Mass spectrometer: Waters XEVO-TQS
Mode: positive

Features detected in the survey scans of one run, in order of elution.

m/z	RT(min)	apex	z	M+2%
234.026	9.50	4.6e6	-	-
235.563	9.50	4.5e6	-	-
195.157	9.50	4.2e6	-	-
194.837	9.50	3.7e6	-	-
194.197	9.50	3.2e6	-	-
221.668	9.50	3.2e6	-	-
194.581	9.50	2.6e6	-	-
194.965	9.53	4.5e6	-	-
224.421	9.53	3.9e6	-	-
195.285	9.53	3.3e6	-	-
177.675	9.53	3.1e6	-	-
150.203	9.53	2.8e6	-	-
150.011	9.57	3.1e6	-	-
198.743	9.60	2.2e6	-	-
150.075	9.60	2.1e6	-	-
199.512	9.60	2.0e6	-	-
194.069	9.64	3.5e6	-	-
157.952	9.64	1.7e6	-	-
150.267	9.67	3.2e6	-	-
189.458	9.70	2.4e6	-	-
178.892	9.70	2.1e6	-	-
142.070	9.74	2.5e6	-	-
84.754	9.77	4.2e6	-	-
235.243	9.77	2.7e6	-	-
179.084	9.77	2.4e6	-	-
69.832	9.77	2.1e6	-	-
132.208	9.77	2.1e6	-	-
139.125	9.77	1.8e6	-	-
110.947	9.81	8.4e6	-	-
111.139	9.81	8.4e6	-	-
111.396	9.81	4.5e6	-	-
111.780	9.81	4.4e6	-	-
158.272	9.81	2.7e6	-	-
149.755	9.84	2.3e6	-	-
171.528	9.84	2.3e6	-	-
131.952	9.87	2.1e6	-	-
